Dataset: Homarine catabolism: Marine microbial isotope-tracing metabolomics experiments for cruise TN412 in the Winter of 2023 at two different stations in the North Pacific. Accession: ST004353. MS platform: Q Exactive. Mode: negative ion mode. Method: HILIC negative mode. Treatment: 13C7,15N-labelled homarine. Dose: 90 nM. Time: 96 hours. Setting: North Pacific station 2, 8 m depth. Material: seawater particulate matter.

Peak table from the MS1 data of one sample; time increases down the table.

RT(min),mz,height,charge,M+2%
6.40,100.984,5.1e5,-,-
6.40,66.008,2.5e5,-,-
6.40,76.003,6.0e4,-,-
6.40,176.082,4.8e4,-,-
6.40,94.003,4.5e4,-,-
6.41,149.046,1.5e5,-,-
6.41,172.062,1.3e5,-,-
6.41,135.030,6.8e4,-,-
6.41,152.046,5.4e4,-,-
6.41,110.024,4.9e4,-,-
6.43,145.983,6.4e4,-,-
6.44,199.170,5.1e4,-,-
6.46,61.003,9.3e4,-,-
6.47,115.039,1.8e5,-,-
6.49,61.017,3.9e5,-,-
6.52,87.044,2.5e5,-,-
6.54,243.062,1.4e5,-,-
6.54,211.912,6.2e4,-,-
6.55,111.019,4.3e5,-,-
6.55,80.964,3.9e5,-,-
6.60,100.984,4.6e5,-,-
6.63,306.058,6.0e4,-,-
6.63,172.121,4.7e4,-,-
6.63,328.046,4.6e4,-,-
6.65,201.078,6.7e4,-,-
6.65,84.027,6.2e4,-,-
6.65,239.106,5.1e4,-,-
6.65,174.066,4.8e4,-,-
6.69,115.075,1.2e5,-,-
6.74,61.001,3.3e5,-,-
6.74,293.176,5.1e4,-,-
6.77,114.935,5.9e4,-,-
6.78,122.966,3.8e5,-,-
6.78,82.040,3.8e5,-,-
6.80,100.984,4.8e5,-,-
6.80,61.027,7.5e4,-,-
6.83,79.956,7.4e4,-,-
6.85,87.044,2.9e5,-,-
6.85,146.024,4.7e4,-,-
6.86,96.984,4.5e4,-,-
6.88,61.017,3.1e5,-,-
6.89,211.912,5.1e4,-,-
6.91,100.984,4.1e5,-,-
6.94,135.970,6.7e4,-,-
6.95,61.017,3.8e5,-,-
7.00,328.045,4.6e4,-,-
7.00,272.019,4.6e4,-,-
7.02,132.056,4.6e5,-,-
7.03,107.049,4.5e4,-,-
7.08,114.935,4.6e4,-,-
7.11,105.045,5.0e5,-,-
7.11,130.040,4.8e5,-,-
7.11,147.067,4.6e5,-,-
7.11,150.066,4.5e5,-,-
7.11,157.051,4.4e5,-,-
7.11,159.067,4.3e5,-,-
7.11,124.051,4.2e5,-,-
7.11,175.062,4.0e5,-,-
7.11,135.067,4.0e5,-,-
7.11,80.011,3.8e5,-,-
7.11,95.024,3.6e5,-,-
7.11,108.019,3.6e5,-,-
7.11,179.057,3.3e5,-,-
7.11,90.970,3.2e5,-,-
7.11,177.077,3.1e5,-,-
7.11,110.035,3.0e5,-,-
7.11,90.009,3.0e5,-,-
7.11,162.066,2.8e5,-,-
7.11,138.066,2.7e5,-,-
7.11,108.056,2.6e5,-,-
7.11,149.046,2.6e5,-,-
7.11,200.094,2.5e5,-,-
7.11,186.078,2.4e5,-,-
7.11,146.071,2.3e5,-,-
7.11,172.062,2.3e5,-,-
7.11,119.024,2.3e5,-,-
7.11,173.082,2.2e5,-,-
7.11,144.056,2.2e5,-,-
7.11,160.062,2.1e5,-,-
7.11,202.073,2.0e5,-,-
7.11,96.056,2.0e5,-,-
7.11,96.959,2.0e5,-,-
7.11,189.078,2.0e5,-,-
7.11,134.071,1.9e5,-,-
7.11,133.040,1.9e5,-,-
7.11,84.019,1.9e5,-,-
7.11,99.019,1.8e5,-,-
7.11,161.046,1.7e5,-,-
7.11,93.008,1.7e5,-,-
7.11,97.040,1.7e5,-,-
7.11,125.035,1.6e5,-,-
7.11,198.078,1.6e5,-,-
7.11,89.013,1.6e5,-,-
7.11,190.073,1.6e5,-,-
7.11,225.089,1.5e5,-,-
7.11,187.062,1.4e5,-,-
7.11,135.055,1.4e5,-,-
7.11,94.040,1.4e5,-,-
7.11,185.083,1.3e5,-,-
7.11,69.008,1.3e5,-,-
